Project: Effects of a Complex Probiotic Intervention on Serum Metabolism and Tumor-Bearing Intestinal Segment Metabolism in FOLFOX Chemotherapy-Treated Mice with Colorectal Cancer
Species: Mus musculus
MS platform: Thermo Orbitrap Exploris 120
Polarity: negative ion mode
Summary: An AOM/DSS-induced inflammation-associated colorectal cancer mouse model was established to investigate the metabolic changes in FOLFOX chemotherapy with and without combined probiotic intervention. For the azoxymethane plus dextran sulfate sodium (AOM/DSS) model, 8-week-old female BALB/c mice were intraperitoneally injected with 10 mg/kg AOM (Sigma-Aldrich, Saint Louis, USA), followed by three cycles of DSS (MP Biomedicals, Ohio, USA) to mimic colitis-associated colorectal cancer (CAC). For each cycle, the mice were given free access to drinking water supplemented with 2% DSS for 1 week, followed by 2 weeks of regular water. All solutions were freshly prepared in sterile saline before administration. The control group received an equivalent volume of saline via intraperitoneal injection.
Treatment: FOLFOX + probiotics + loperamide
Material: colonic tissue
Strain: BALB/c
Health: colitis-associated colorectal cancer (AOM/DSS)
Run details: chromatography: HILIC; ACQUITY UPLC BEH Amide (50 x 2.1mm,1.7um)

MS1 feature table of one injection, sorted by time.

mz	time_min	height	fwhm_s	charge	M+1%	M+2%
369.066	3.80	1.5e5	3	-	-	-
335.065	3.80	1.5e5	3	-	-	-
388.108	3.81	6.5e5	3	1	13	-
203.030	3.81	6.3e5	3	-	-	-
345.028	3.81	3.3e5	4	-	-	-
325.113	3.81	3.1e5	3	-	-	-
361.002	3.81	2.1e5	4	-	-	-
351.041	3.81	1.8e5	3	-	-	-
403.193	3.81	1.5e5	3	-	-	-
327.001	3.81	1.3e5	5	-	-	-
236.987	3.82	1.2e6	5	-	-	-
309.030	3.82	4.9e5	5	-	-	-
154.012	3.82	4.8e5	8	-	-	-
318.017	3.82	4.5e5	7	-	-	-
214.033	3.82	4.5e5	7	-	-	-
288.033	3.82	4.0e5	5	-	-	-
331.012	3.82	3.6e5	4	-	-	-
428.056	3.82	2.8e5	3	-	-	-
235.991	3.82	2.7e5	7	-	-	-
355.040	3.82	2.7e5	3	-	-	-
303.022	3.82	2.4e5	5	-	-	-
238.989	3.82	2.4e5	7	-	-	-
325.005	3.82	2.0e5	5	-	-	-
372.025	3.82	1.6e5	5	-	-	-
275.021	3.82	1.5e5	4	-	-	-
196.985	3.82	1.4e5	3	-	-	-
442.069	3.82	1.3e5	3	-	-	-
236.014	3.83	1.4e6	7	1	7	-
382.099	3.83	8.4e5	3	1	13	17
251.988	3.83	6.9e5	7	1	6	7
217.991	3.83	6.0e5	9	-	-	-
71.014	3.83	3.3e5	7	-	-	-
346.986	3.83	2.4e5	5	-	-	-
400.020	3.83	1.6e5	7	-	-	-
333.991	3.84	3.1e5	7	-	-	-
160.061	3.84	2.1e5	4	-	-	-
214.020	3.84	1.6e5	8	-	-	-
415.993	3.84	1.3e5	7	-	-	-
226.048	3.85	4.7e5	3	-	-	-
322.066	3.85	1.5e5	3	-	-	-
217.082	3.87	1.4e6	3	-	-	-
300.084	3.87	4.7e5	3	-	-	-
246.980	3.87	1.5e5	12	-	-	-
346.055	3.88	4.9e5	5	1	14	-
328.057	3.88	4.4e5	10	-	-	-
386.032	3.88	3.4e5	3	-	-	-
299.005	3.88	1.9e5	14	-	-	-
264.108	3.88	1.4e5	4	-	-	-
244.007	3.88	1.3e5	8	-	-	-
198.017	3.89	7.0e5	3	-	-	-
223.019	3.89	2.9e5	14	-	-	-
305.022	3.89	2.5e5	12	-	-	-
381.007	3.89	1.4e5	11	-	-	-
365.030	3.89	1.3e5	12	1	35	-
387.024	3.89	1.3e5	12	-	-	-
270.156	3.89	1.3e5	5	-	-	-
534.096	3.90	5.2e5	3	-	-	-
283.028	3.90	2.4e5	14	1	21	-
181.009	3.90	1.6e5	14	-	-	-
240.870	3.90	1.6e5	8	-	-	-
308.055	3.91	8.6e5	3	-	-	-
243.098	3.91	3.4e5	3	-	-	-
255.059	3.91	1.9e5	4	-	-	-
283.104	3.91	1.3e5	6	-	-	-
274.104	3.92	1.0e6	3	1	11	-
258.038	3.92	6.1e5	4	-	-	-
272.088	3.92	2.5e5	6	-	-	-
280.019	3.92	2.0e5	4	-	-	-
258.156	3.92	1.7e5	5	-	-	-
296.085	3.92	1.3e5	3	-	-	-
219.062	3.94	1.1e6	3	-	-	-
202.035	3.94	6.0e5	3	-	-	-
143.991	3.94	4.1e5	12	-	-	-
308.998	3.94	2.2e5	5	-	-	-
323.027	3.94	2.0e5	5	-	-	-
239.114	3.94	1.5e5	4	-	-	-
158.045	3.94	1.4e5	3	-	-	-
257.006	3.95	1.1e6	6	1	6	-
201.025	3.95	1.0e6	45	1	12	14
343.068	3.95	8.6e5	3	1	12	-
307.114	3.95	4.4e5	4	-	-	-
375.058	3.95	4.2e5	3	-	-	-
320.055	3.95	3.2e5	5	1	14	-
425.071	3.95	2.0e5	3	-	-	-
339.009	3.95	1.4e5	5	-	-	-
441.046	3.95	1.4e5	3	-	-	-
342.037	3.95	1.3e5	3	-	-	-
560.139	3.95	1.3e5	3	-	-	-
254.014	3.96	1.4e6	14	1	8	-
235.953	3.96	8.7e5	8	-	-	-
172.957	3.96	2.4e5	10	-	-	-
359.042	3.96	2.2e5	4	-	-	-
313.930	3.96	2.2e5	7	-	-	-
278.000	3.96	2.1e5	9	-	-	-
247.989	3.96	1.8e5	7	-	-	-
154.947	3.96	1.7e5	10	-	-	-
229.082	3.96	1.5e5	3	-	-	-
331.125	3.96	1.3e5	6	-	-	-
203.067	3.97	1.2e6	3	-	-	-
96.969	3.97	4.1e5	14	-	-	-
304.114	3.97	1.4e5	5	-	-	-
225.049	3.97	1.3e5	2	-	-	-
260.088	3.98	1.5e6	5	1	11	-
188.019	3.98	9.9e5	4	-	-	-
246.072	3.98	4.6e5	3	-	-	-
282.070	3.98	2.3e5	3	-	-	-
225.099	3.98	1.8e5	3	-	-	-
324.962	3.99	1.4e6	4	1	4	-
419.053	3.99	7.0e5	4	-	-	-
537.095	3.99	3.7e5	3	-	-	-
260.872	3.99	3.3e5	4	-	-	-
251.979	3.99	2.5e5	5	-	-	-
130.014	3.99	1.8e5	6	-	-	-
270.985	3.99	1.6e5	4	-	-	-
174.004	3.99	1.5e5	4	-	-	-
441.035	3.99	1.4e5	3	-	-	-
354.973	4.00	1.5e6	4	1	9	-
456.806	4.00	1.3e6	2	-	-	-
314.875	4.00	1.3e6	2	-	-	-
472.780	4.00	1.2e6	3	-	-	-
218.904	4.00	6.5e5	3	-	-	-
238.890	4.00	5.6e5	4	-	-	-
338.852	4.00	4.4e5	2	-	-	-
98.964	4.00	4.4e5	3	-	-	-
97.959	4.00	4.3e5	3	-	-	-
118.942	4.00	3.9e5	4	-	-	-
178.962	4.00	3.8e5	4	-	-	-
156.926	4.00	3.1e5	3	-	-	-
354.827	4.00	2.8e5	3	-	-	-
276.846	4.00	2.8e5	4	-	-	-
254.864	4.00	2.7e5	3	-	-	-
234.879	4.00	2.1e5	3	-	-	-
178.950	4.00	1.8e5	4	-	-	-
563.121	4.02	8.0e5	3	1	20	-
661.088	4.02	5.0e5	3	-	-	-
158.993	4.02	4.8e5	14	-	-	-
218.944	4.02	3.5e5	4	-	-	-
176.933	4.02	3.2e5	3	-	-	-
358.838	4.02	3.1e5	3	-	-	-
281.057	4.02	1.3e5	3	-	-	-
200.944	4.03	6.6e5	6	-	-	-
352.044	4.03	4.6e5	2	-	-	-
404.042	4.03	4.4e5	4	-	-	-
312.854	4.03	3.7e5	5	-	-	-
330.969	4.03	3.6e5	2	-	-	-
181.937	4.03	3.4e5	6	-	-	-
310.853	4.03	2.5e5	5	-	-	-
309.855	4.03	2.4e5	5	-	-	-
314.945	4.03	2.3e5	4	-	-	-
306.856	4.03	2.1e5	5	-	-	-
312.985	4.03	2.0e5	32	-	-	-
288.887	4.03	2.0e5	2	-	-	-
328.885	4.03	1.6e5	4	-	-	-
350.882	4.03	1.6e5	3	-	-	-
311.855	4.03	1.6e5	5	-	-	-
337.033	4.04	1.2e6	3	-	-	-
189.051	4.04	9.0e5	3	-	-	-
314.964	4.04	6.8e5	4	-	-	-
210.910	4.04	3.2e5	3	-	-	-
177.003	4.04	3.0e5	5	-	-	-
242.936	4.04	2.8e5	2	-	-	-
282.947	4.04	2.5e5	6	-	-	-
196.894	4.04	2.5e5	4	-	-	-
298.921	4.04	2.3e5	4	-	-	-
200.980	4.04	1.9e5	3	-	-	-
208.937	4.04	1.9e5	5	-	-	-
424.048	4.04	1.8e5	4	-	-	-
390.980	4.04	1.7e5	6	-	-	-
230.934	4.04	1.7e5	4	-	-	-
274.103	4.04	1.6e5	4	-	-	-
313.968	4.04	1.4e5	7	-	-	-
276.931	4.04	1.3e5	29	-	-	-
194.905	4.05	1.2e6	27	-	-	-
236.987	4.05	7.9e5	10	-	-	-
272.882	4.05	2.9e5	28	-	-	-
305.044	4.05	2.5e5	21	-	-	-
266.939	4.05	2.1e5	5	-	-	-
195.905	4.05	1.9e5	27	-	-	-
188.962	4.05	1.9e5	6	-	-	-
153.991	4.06	3.2e5	4	-	-	-
274.989	4.06	1.3e5	25	-	-	-
78.959	4.07	1.4e6	10	-	-	-
346.055	4.07	1.1e6	6	1	10	-
85.029	4.07	4.7e5	3	-	-	-
111.008	4.07	4.3e5	5	-	-	-
290.098	4.07	4.0e5	3	-	-	-
192.987	4.07	2.8e5	6	-	-	-
299.005	4.07	1.5e5	25	-	-	-
428.058	4.07	1.4e5	6	-	-	-
287.016	4.09	9.7e5	5	1	8	-
145.014	4.09	2.2e5	5	-	-	-
369.019	4.09	1.9e5	6	-	-	-
231.014	4.09	1.8e5	3	-	-	-
225.007	4.09	1.7e5	3	-	-	-
283.028	4.09	1.7e5	23	-	-	-
162.030	4.09	1.5e5	19	-	-	-
317.098	4.10	1.5e6	3	-	-	-
146.965	4.10	8.2e5	21	-	-	-
168.990	4.10	6.5e5	6	-	-	-
274.056	4.10	3.6e5	4	-	-	-
